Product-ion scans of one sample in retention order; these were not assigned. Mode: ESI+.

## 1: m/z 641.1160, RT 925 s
strong (>30%): 197.080 287.129 303.114 305.242 329.171 331.149 337.236 373.199 417.188 446.223 608.327 624.327 625.334 639.498

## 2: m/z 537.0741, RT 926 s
strong (>30%): 215.056 245.062 246.067 275.076 305.242 327.180 328.175 335.089 477.231 517.454 519.464 534.482 535.462 535.489

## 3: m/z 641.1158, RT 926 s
strong (>30%): 197.076 305.245 329.177 331.150 373.199 581.303 593.322 608.334 609.344 623.317 624.322 625.323
medium (5-30%): 337.243 566.284

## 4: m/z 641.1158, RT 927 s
strong (>30%): 305.240 337.239 373.197 541.248 581.304 608.331 623.316 624.324 625.327
medium (5-30%): 197.076 329.177 585.260 609.301 639.487

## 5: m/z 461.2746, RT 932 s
strong (>30%): 211.123 447.410
medium (5-30%): 133.027 137.128 179.209 197.222 205.132 407.346 423.322 423.386 459.217 459.345 459.460 461.281

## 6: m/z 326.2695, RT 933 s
strong (>30%): 125.141 143.057 153.055 165.084 172.945 179.121 225.090 267.270 283.164 285.276 285.749 310.265 318.271 324.257

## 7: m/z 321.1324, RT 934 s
strong (>30%): 319.224
medium (5-30%): 193.126
weak (<5%): 151.070 152.912 178.902 206.156 235.170 236.160 263.057 307.732 312.245 313.770 319.310 321.135

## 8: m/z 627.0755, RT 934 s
strong (>30%): 225.147 275.066 315.177 327.172 447.219 477.236 507.244 625.460
medium (5-30%): 213.007 319.218 321.323 537.229 567.264 568.274

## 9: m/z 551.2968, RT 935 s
strong (>30%): 225.144 461.426 493.393 494.404 533.488 548.376 548.467 549.359 549.493
medium (5-30%): 267.181 295.231 475.416 531.485 532.479

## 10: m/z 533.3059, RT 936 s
strong (>30%): 164.992 251.123 256.274 277.216 375.375 377.382 513.497 515.434 515.478 517.455 518.443 530.458 531.460 531.523

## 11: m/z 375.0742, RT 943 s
strong (>30%): 103.063 112.875 224.097 225.221 287.910 299.284 305.248 309.887 313.263 317.286 335.298 345.193 368.300 373.292

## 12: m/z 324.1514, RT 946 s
strong (>30%): 137.059 151.074 156.009 163.108 164.123 165.088 219.818 235.207 263.197 285.281 302.236 305.209 315.284 322.244

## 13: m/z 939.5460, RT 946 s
strong (>30%): 461.427 462.432
medium (5-30%): 463.428 479.434
weak (<5%): 287.025 347.239 368.246 437.386 459.411 461.319 464.239 464.438 480.463 481.436

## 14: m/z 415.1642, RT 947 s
strong (>30%): 113.076 145.030 148.039 274.243 285.749 362.346 375.217 395.381 396.339 396.386 407.353 412.329 413.198 413.390

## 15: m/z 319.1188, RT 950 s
strong (>30%): 115.062 167.063 176.092 213.194 218.130 243.804 247.171 261.199 268.923 277.209 288.721 301.238 317.167 317.204

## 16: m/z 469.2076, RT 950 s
strong (>30%): 151.021 448.418 466.429 467.422
medium (5-30%): 149.044 211.123 212.124 217.085 407.340 408.348 410.356 424.381 449.413 453.336

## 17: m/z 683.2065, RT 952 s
strong (>30%): 218.083 335.219 337.240 369.255 383.194 399.195 401.225 401.306 413.271 507.333 539.286 662.867 679.325 681.565

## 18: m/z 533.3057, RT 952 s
strong (>30%): 165.140 277.201 475.409 477.420 514.368 515.474 517.457 517.490 530.448 531.356 531.459
medium (5-30%): 180.920 516.466 531.506

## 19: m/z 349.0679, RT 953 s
strong (>30%): 97.100 148.885 195.123 281.065 286.705 300.223 300.299 301.683 308.084 312.242 328.254 329.250 340.753 341.275

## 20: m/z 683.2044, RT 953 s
strong (>30%): 98.111 106.968 144.087 184.818 223.093 287.161 337.231 385.223 395.272 397.273 401.090 403.322 679.563 680.471

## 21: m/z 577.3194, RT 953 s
strong (>30%): 305.244 306.248 559.497 575.371 575.487
medium (5-30%): 209.200 277.220 291.230 293.231 295.221 297.241 307.259 319.226 558.495

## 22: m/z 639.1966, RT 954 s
strong (>30%): 97.874 305.242 306.246 321.244 327.269 337.232 338.233 357.154 611.306 618.574 620.404 624.461 636.596 637.606

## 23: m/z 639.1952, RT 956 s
strong (>30%): 337.235 637.463
medium (5-30%): 173.064 249.201 261.182 261.755 318.232 323.255 343.220 351.327 543.793 587.634 635.580 636.609

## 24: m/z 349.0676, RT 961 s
strong (>30%): 119.019 122.054 137.102 167.028 279.242 283.730 302.247 305.245 308.018 308.267 340.750 346.924 347.264 347.281

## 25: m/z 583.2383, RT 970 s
strong (>30%): 305.244
medium (5-30%): 562.519 581.513
weak (<5%): 217.122 283.260 301.141 303.229 306.252 307.257 319.226 565.458 580.533 581.322 581.478

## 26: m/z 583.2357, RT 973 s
strong (>30%): 305.246
medium (5-30%): 173.132 283.266 301.141 303.233 580.532
weak (<5%): 267.270 305.060 306.248 323.256 426.345 551.417 567.431 581.441

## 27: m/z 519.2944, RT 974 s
strong (>30%): 133.082 148.101 167.158 361.356 363.364 404.334 459.348 483.366 501.316 501.458 503.470 504.488 517.389 517.461

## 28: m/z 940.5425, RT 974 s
strong (>30%): 461.428 462.432
medium (5-30%): 463.425
weak (<5%): 345.192 459.415 462.202 464.437 479.440 480.446

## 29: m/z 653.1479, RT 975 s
strong (>30%): 183.125 305.247 337.236 355.263 367.256 369.206 370.248 371.170 632.584 649.466 649.561 650.423 651.475 651.581

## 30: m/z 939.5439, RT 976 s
strong (>30%): 461.426 462.431
medium (5-30%): 463.430 479.433
weak (<5%): 320.868 357.145 361.188 423.371 428.423 461.506 464.442 477.431 480.448 639.391

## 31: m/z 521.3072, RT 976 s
strong (>30%): 167.155 501.464 503.465 519.468
medium (5-30%): 165.141 315.200 361.360 447.340 447.380 464.393 471.265 502.466 504.460 518.452

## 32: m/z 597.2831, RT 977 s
strong (>30%): 319.224 541.421 542.423 595.502
medium (5-30%): 124.973 305.245 435.333 491.392 492.387 539.410 543.417 579.477 594.491 594.537

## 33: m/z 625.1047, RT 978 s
strong (>30%): 179.003 194.996 196.979 213.012 217.119 229.002 263.159 337.241 340.387 523.362 605.476 623.352 623.509 623.565

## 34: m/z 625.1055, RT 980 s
strong (>30%): 165.796 177.127 196.993 217.120 225.206 233.200 309.139 461.273 575.405 621.500 622.530 623.469 623.500 623.522

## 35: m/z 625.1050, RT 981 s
strong (>30%): 178.999 210.993 305.241 323.257 340.401 448.290 523.366 573.391 609.490 611.533 621.569 622.534 622.569 623.541

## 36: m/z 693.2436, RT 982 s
strong (>30%): 282.023 283.261 305.242 309.190 370.074 408.311 409.316 411.334 413.239 609.338 610.336 644.275 689.273 689.635

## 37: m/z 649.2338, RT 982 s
strong (>30%): 162.189 177.128 207.100 263.161 305.242 335.215 367.276 476.229 507.956 631.559 645.499 645.549 647.460 647.548

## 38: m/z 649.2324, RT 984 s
strong (>30%): 295.243 305.245 306.251 337.230 347.298 367.263 394.296 576.403 589.522 645.529 646.533 646.595 647.440 647.539

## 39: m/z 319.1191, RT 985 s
strong (>30%): 93.069 118.085 169.971 191.024 202.931 227.092 277.208 278.216 279.249 297.711 301.243 309.256 312.273 317.204

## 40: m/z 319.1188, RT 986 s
strong (>30%): 92.975 183.095 195.020 210.783 217.158 276.161 280.138 281.252 299.175 299.274 301.224 317.117 317.207 319.116

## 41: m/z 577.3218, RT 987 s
strong (>30%): 263.246 293.204 293.236 297.245 305.247 317.302 558.498 559.511 561.509 574.483 575.409 575.499
medium (5-30%): 223.214 291.242

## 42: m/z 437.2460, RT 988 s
strong (>30%): 357.356 358.351 395.348 421.352 435.370
medium (5-30%): 127.034 161.155 283.280 301.291 319.308 339.187 383.315 413.418 435.252

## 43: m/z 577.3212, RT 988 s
strong (>30%): 297.237 305.246 306.247 559.510 561.502 561.529 575.413 575.507
medium (5-30%): 165.090 221.205 291.238 503.429 557.489 574.485

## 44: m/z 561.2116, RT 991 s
strong (>30%): 277.200 305.246 306.246 505.451 543.493 558.421 559.509
medium (5-30%): 207.184 213.112 279.217 293.246 435.737 507.362 545.518

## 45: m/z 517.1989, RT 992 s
strong (>30%): 207.058 241.129 305.252 424.382 457.336 458.339 459.351 501.449 502.456 503.439 503.457 514.384 515.374 515.427

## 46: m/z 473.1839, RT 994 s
strong (>30%): 123.090 177.091 248.126 305.236 318.293 395.273 417.322 421.369 423.374 451.322 458.407 459.412 470.365 471.348

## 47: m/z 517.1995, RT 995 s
strong (>30%): 165.140 361.356 423.371 458.348 501.466 503.444 514.385 515.384
medium (5-30%): 151.116 169.004 269.268 332.066 345.295 513.385

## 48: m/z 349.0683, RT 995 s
strong (>30%): 216.985 263.174 288.237 294.932 305.251 306.253 310.205 323.239 329.246 329.266 336.753 346.264 347.251 347.289

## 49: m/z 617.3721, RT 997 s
strong (>30%): 263.250 305.244 306.246 323.244 335.221 337.231 459.476 599.557 615.562
medium (5-30%): 217.109 293.218 333.194 601.580 614.554

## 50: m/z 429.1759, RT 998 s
strong (>30%): 317.288 373.350 374.349 426.412 427.299 427.321
medium (5-30%): 159.119 299.275 315.281 375.349 411.424 412.321 426.218 426.297

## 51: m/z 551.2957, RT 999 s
strong (>30%): 461.428 493.401 494.401 549.479
medium (5-30%): 109.068 195.149 269.283 297.184 462.427 463.430 531.476 531.486 533.492 548.500

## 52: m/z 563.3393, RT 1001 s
strong (>30%): 305.245 306.246 561.397 561.515
medium (5-30%): 209.200 277.213 292.274 307.278 507.430 545.484 546.507 548.453 549.457 560.495

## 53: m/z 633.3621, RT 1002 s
strong (>30%): 617.567 631.555
medium (5-30%): 255.064 277.227 305.243 337.230 377.250 537.332 615.577 616.558 630.471 630.538 631.444 631.622

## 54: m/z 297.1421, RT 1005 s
strong (>30%): 125.094 127.112 150.136 169.030 169.123 179.113 194.229 221.184 239.238 257.249 275.257 279.230 281.245 283.265

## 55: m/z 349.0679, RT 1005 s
strong (>30%): 113.032 148.078 188.093 255.049 261.279 305.209 305.242 317.869 327.076 337.759 342.331 347.198 347.254 347.294

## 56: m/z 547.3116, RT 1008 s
strong (>30%): 387.350 389.399 461.428 493.402 527.446 531.502 545.352 545.463
medium (5-30%): 195.145 197.163 455.350 528.462 532.462 544.455

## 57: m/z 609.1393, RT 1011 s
strong (>30%): 305.244 306.251 307.257 321.243 323.252 325.273 606.482 607.538
medium (5-30%): 179.118 195.148 325.210 593.527 605.529 606.899

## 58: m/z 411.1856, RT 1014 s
strong (>30%): 409.309
medium (5-30%): 129.058 173.094 224.162 236.047 251.044 305.231 357.366 373.274 374.321 374.367 388.762 403.386 408.299

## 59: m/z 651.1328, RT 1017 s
strong (>30%): 305.246 321.237 366.267 367.270 407.301 556.124 629.608 635.527 647.548 647.587 648.476 648.554 649.446 649.577

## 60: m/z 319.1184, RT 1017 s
strong (>30%): 99.055 173.075 174.069 221.752 225.260 233.005 233.148 295.298 300.264 303.220 317.103 317.174 317.200 317.256

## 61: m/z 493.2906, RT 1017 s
strong (>30%): 139.122 475.445 476.449 477.454 491.438
medium (5-30%): 169.082 227.206 239.152 293.232 333.320 435.378 436.377 473.399 477.422

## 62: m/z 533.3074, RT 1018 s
strong (>30%): 179.159 181.166 253.215 269.278 424.387 475.405 515.471 516.463 517.485 530.440 531.382 531.465
medium (5-30%): 279.185 375.377

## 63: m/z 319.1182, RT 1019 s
strong (>30%): 108.072 115.147 193.002 224.111 228.055 263.199 272.213 278.209 283.268 299.168 309.252 313.766 317.085 317.271

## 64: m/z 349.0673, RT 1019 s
strong (>30%): 109.091 147.036 193.132 305.244 307.251 309.186 327.256 335.910 340.301 340.764 346.240 347.219 347.260 347.285

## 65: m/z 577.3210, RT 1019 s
strong (>30%): 305.245 306.247 559.515 561.518 575.413 575.499
medium (5-30%): 121.068 291.219 307.253 323.251 557.477 560.515 561.421 574.491

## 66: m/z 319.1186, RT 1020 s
strong (>30%): 54.072 117.079 118.863 118.943 149.054 169.046 172.048 185.183 200.858 205.103 206.156 279.309 314.147 317.125

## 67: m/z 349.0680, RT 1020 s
strong (>30%): 120.022 125.014 195.148 280.108 290.757 297.258 318.221 326.792 330.899 338.769 339.300 340.321 346.261 347.282

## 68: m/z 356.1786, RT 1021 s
strong (>30%): 354.409
medium (5-30%): 101.040 165.975 197.124 248.239 262.903 289.194 314.299 315.281 333.288 334.289 336.301 353.300 354.338

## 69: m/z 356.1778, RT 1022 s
strong (>30%): 354.409
medium (5-30%): 213.156 232.143 253.298 279.239 315.273 317.217 321.235 322.753 330.233 333.280 352.832 353.307 354.325

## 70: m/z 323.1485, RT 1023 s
strong (>30%): 151.074 235.203 321.238 321.321
medium (5-30%): 139.058 197.094 221.188 235.167 265.176 273.160 287.167 305.237 321.131 321.283

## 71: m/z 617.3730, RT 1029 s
strong (>30%): 263.249 305.245 599.567 615.566
medium (5-30%): 306.251 337.231 363.283 459.470 561.512 601.591 602.567 614.540 615.431 615.474

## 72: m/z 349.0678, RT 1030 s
strong (>30%): 119.023 153.133 215.043 247.193 271.088 290.297 291.123 305.245 307.253 329.246 341.801 347.169 347.256 347.294

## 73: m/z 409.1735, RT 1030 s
strong (>30%): 107.969 130.155 201.196 214.086 306.249 363.316 371.338 388.213 398.821 402.323 402.351 406.334 406.704 407.290

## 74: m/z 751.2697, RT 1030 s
strong (>30%): 184.888 205.168 305.244 306.239 316.717 317.386 407.364 455.834 466.377 467.321 467.365 469.274 602.508 749.513

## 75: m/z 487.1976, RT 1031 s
strong (>30%): 113.097 142.966 183.044 237.241 243.940 283.262 341.209 351.300 431.286 484.454 484.490 485.114 485.268 485.376

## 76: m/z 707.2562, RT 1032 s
strong (>30%): 211.083 305.244 409.303 423.286 425.300 427.317 434.325 687.520 703.498 703.683 704.491 705.506 705.626 705.676

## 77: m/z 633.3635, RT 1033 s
strong (>30%): 305.240 524.375 613.555 615.564 630.451 631.459 631.552
medium (5-30%): 363.278 506.351 525.365 612.537 617.568 629.549 630.491

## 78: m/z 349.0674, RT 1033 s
strong (>30%): 139.109 208.173 209.810 280.868 284.727 301.203 302.182 305.324 306.250 328.261 331.250 332.301 339.755 340.288

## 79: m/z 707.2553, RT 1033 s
strong (>30%): 221.121 305.247 321.240 322.242 337.318 411.328 423.299 425.300 703.467 704.502 704.706 705.501 705.617 705.691

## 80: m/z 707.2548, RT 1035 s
strong (>30%): 141.079 176.126 247.939 305.247 323.262 409.311 423.290 427.302 432.300 539.273 704.500 704.549 705.564 705.614

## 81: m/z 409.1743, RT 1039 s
strong (>30%): 111.064 147.942 159.117 171.031 218.192 307.264 326.270 341.868 351.301 353.330 371.331 390.739 407.290 407.373

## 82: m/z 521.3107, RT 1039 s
strong (>30%): 503.472 518.461 519.468
medium (5-30%): 121.106 165.139 167.157 423.368 461.384 463.406 464.416 501.458 504.448 505.358 519.416

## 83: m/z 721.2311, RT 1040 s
strong (>30%): 118.978 219.992 305.244 306.238 441.301 477.759 719.508 719.557 719.635
medium (5-30%): 226.010 325.925 351.299 433.360 441.244

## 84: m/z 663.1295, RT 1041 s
strong (>30%): 252.984 270.990 291.229 379.263 504.352 505.436 605.364 608.367 625.630 645.552 660.536 660.603 661.486 661.558

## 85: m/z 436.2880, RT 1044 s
strong (>30%): 357.352
medium (5-30%): 88.919 298.288 301.295 319.309 339.344 340.349 358.358 373.207 383.304 413.412 414.411 421.361 433.325

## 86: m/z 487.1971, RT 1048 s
strong (>30%): 151.018 163.111 222.740 308.113 373.357 373.387 450.023 469.384 484.372 484.493 485.120 485.333 485.377 485.495

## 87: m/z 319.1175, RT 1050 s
strong (>30%): 92.985 109.101 119.091 142.957 177.991 186.059 199.055 211.121 255.226 277.221 277.251 290.957 310.059 317.226

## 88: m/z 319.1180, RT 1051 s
strong (>30%): 95.091 127.155 137.021 162.060 173.021 187.114 211.214 221.059 252.877 256.224 277.209 289.073 299.076 317.244

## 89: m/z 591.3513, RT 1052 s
strong (>30%): 305.245 306.248
medium (5-30%): 307.255 311.254 323.254 324.258 535.496 571.542 573.532 573.548 574.550 588.518 589.385 589.533

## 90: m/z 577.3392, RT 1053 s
strong (>30%): 221.203 305.245 307.263 417.422 559.536 560.553 575.523
medium (5-30%): 223.183 223.217 277.216 323.256 574.462 574.510 575.424

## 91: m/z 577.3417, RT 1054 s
strong (>30%): 221.204 305.240 307.257 321.238 323.254 559.539 574.516 575.413 575.529
medium (5-30%): 306.248 309.272 381.296 557.526 560.528

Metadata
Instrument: maXis
This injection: run type: blank
Project: Lichen isolates
